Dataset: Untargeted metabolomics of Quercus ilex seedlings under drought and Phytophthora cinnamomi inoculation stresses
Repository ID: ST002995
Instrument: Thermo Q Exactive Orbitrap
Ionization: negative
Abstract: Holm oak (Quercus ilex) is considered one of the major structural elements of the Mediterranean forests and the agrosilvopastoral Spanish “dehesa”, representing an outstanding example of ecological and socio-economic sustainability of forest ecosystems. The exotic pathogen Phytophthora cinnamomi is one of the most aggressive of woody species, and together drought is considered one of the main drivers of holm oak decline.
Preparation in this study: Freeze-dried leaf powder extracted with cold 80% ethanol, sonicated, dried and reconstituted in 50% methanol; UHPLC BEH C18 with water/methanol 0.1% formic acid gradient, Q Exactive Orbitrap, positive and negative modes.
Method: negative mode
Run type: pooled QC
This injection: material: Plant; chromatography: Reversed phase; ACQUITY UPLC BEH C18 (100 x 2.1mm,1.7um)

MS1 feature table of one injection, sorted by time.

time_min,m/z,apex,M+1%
13.26,238.8804,5.5e5,-
13.26,196.8565,5.3e5,-
13.26,308.9207,5.2e5,-
13.26,218.8955,5.1e5,-
13.26,152.9781,4.8e5,-
13.27,135.8945,3.1e6,-
13.27,231.8844,2.9e6,-
13.27,176.8261,2.2e6,-
13.27,197.8521,1.8e6,17
13.27,102.9566,1.7e6,-
13.27,216.8985,1.7e6,-
13.27,396.9550,1.5e6,-
13.27,154.8984,1.2e6,-
13.27,240.9336,1.2e6,-
13.27,137.8917,1.0e6,-
13.27,79.9572,9.8e5,-
13.27,126.9051,8.3e5,-
13.27,274.8870,8.0e5,-
13.27,113.5710,7.6e5,-
13.27,112.4044,7.5e5,-
13.27,94.9807,6.9e5,-
13.27,156.8952,6.7e5,-
13.27,188.8658,6.6e5,-
13.27,112.4205,6.0e5,-
13.27,232.8333,6.0e5,-
13.27,159.9651,5.7e5,-
13.27,344.8762,5.7e5,-
13.27,222.9153,5.3e5,-
13.27,311.9049,4.7e5,-
13.28,246.9504,3.2e6,-
13.28,244.9404,2.8e6,-
13.28,195.9531,2.6e6,-
13.28,132.9462,2.5e6,-
13.28,181.9471,2.0e6,-
13.28,156.9250,1.7e6,-
13.28,208.9524,1.6e6,-
13.28,111.9750,1.5e6,-
13.28,175.9811,1.3e6,-
13.28,328.9112,9.8e5,-
13.28,126.9528,9.4e5,-
13.28,268.8699,9.2e5,-
13.28,350.8926,7.4e5,-
13.28,123.0120,7.3e5,-
13.28,113.5641,7.3e5,-
13.28,113.5296,7.2e5,-
13.28,112.4112,7.1e5,-
13.28,104.9538,6.1e5,-
13.28,112.4193,5.0e5,-
13.28,112.4451,5.0e5,-
13.28,91.4605,4.9e5,-
13.29,293.0489,1.8e6,-
13.29,305.0486,1.6e6,-
13.29,158.9909,9.2e5,-
13.29,287.0381,8.9e5,-
13.29,330.9210,8.1e5,-
13.31,316.8534,7.8e5,-
13.31,296.8713,7.2e5,-
13.31,289.9341,6.8e5,-
13.31,184.9436,6.7e5,-
13.31,158.9253,5.6e5,-
13.31,266.8820,5.0e5,-
13.31,210.9106,4.6e5,-
13.32,161.0454,3.5e6,-
13.32,336.8870,2.2e6,-
13.32,178.9777,1.4e6,-
13.32,212.9386,1.1e6,-
13.32,232.9021,8.4e5,-
13.32,450.8287,5.4e5,-
13.33,110.9852,1.3e6,-
13.33,101.0243,1.2e6,-
13.33,330.8701,1.1e6,-
13.33,434.8642,1.1e6,-
13.33,250.9440,8.6e5,-
13.33,277.0328,8.2e5,-
13.33,118.9266,4.9e5,-
13.33,180.9309,4.7e5,-
13.33,532.8410,4.6e5,-
13.33,428.8463,4.6e5,-
13.35,173.0453,1.0e6,-
13.35,184.9569,8.5e5,-
13.35,231.9314,4.6e5,-
13.36,132.8678,1.5e6,-
13.36,270.8892,8.6e5,-
13.36,134.8649,7.9e5,-
13.36,136.8631,4.6e5,-
13.37,412.8822,2.0e6,-
13.37,227.9127,1.4e6,-
13.37,294.8710,6.8e5,-
13.37,196.9506,6.8e5,-
13.37,177.9569,4.7e5,-
13.37,219.9514,4.5e5,-
13.40,292.9234,3.4e6,-
13.42,293.8634,3.3e6,4
13.42,345.8346,1.9e6,-
13.42,413.8222,6.6e5,-
13.42,563.7707,5.5e5,-
13.42,541.7887,4.8e5,-
13.43,98.9738,1.6e6,-
13.43,358.8195,9.0e5,-
13.43,197.8950,5.4e5,-
13.43,346.8427,4.5e5,-
13.44,443.8120,1.9e6,12
13.44,367.8165,7.5e5,-
13.46,204.9021,4.5e6,-
13.46,465.7941,1.0e6,-
13.46,410.7909,5.9e5,-
13.50,391.8402,9.5e5,-
13.52,123.0086,1.1e6,-
13.54,256.8737,8.2e5,-
13.54,296.8462,4.6e5,-
13.55,203.9060,4.7e5,-
13.56,113.0242,9.0e5,-
13.56,284.8685,6.4e5,-
13.56,441.8232,6.0e5,-
13.56,202.9070,5.0e5,-
13.58,147.0298,9.3e5,-
13.58,191.0198,5.5e5,-
13.58,354.8503,4.9e5,-
13.62,247.8485,7.6e5,-
13.63,194.9371,2.2e6,-
13.63,89.0243,1.5e6,-
13.63,75.0087,5.9e5,-
13.63,345.8248,4.4e5,-
13.66,314.8957,6.3e5,-
13.70,98.9558,9.8e5,-
13.73,89.0243,1.3e6,-
13.75,112.9817,2.0e6,-
13.80,100.9335,2.1e6,-
13.80,196.8853,4.5e5,-
13.81,241.8831,1.0e6,-
13.88,112.9816,2.1e6,-
13.88,89.0244,1.3e6,-
13.88,137.0243,1.2e6,-
14.00,89.0244,1.2e6,-
14.01,100.9335,2.2e6,-
14.01,75.0087,6.2e5,-
14.16,87.0087,6.6e5,-
14.21,112.9817,2.6e6,-
14.21,89.0244,1.3e6,-
14.21,113.1532,5.0e5,-
14.22,75.0087,7.5e5,-
14.29,100.9335,2.4e6,-
14.37,113.0251,4.7e5,-
14.41,89.0243,1.2e6,-
14.47,96.9660,6.1e5,-
14.53,89.0244,1.1e6,-
14.55,112.9818,2.0e6,-
14.55,96.9661,5.4e5,-
14.56,100.9335,2.5e6,-
14.63,96.9662,5.7e5,-
14.75,100.9335,2.5e6,-
14.79,100.9335,2.4e6,-
14.83,137.0243,9.4e5,-
14.85,100.9335,2.5e6,-
14.85,75.0087,7.3e5,-
14.86,112.9816,1.9e6,-
14.92,89.0244,1.0e6,-
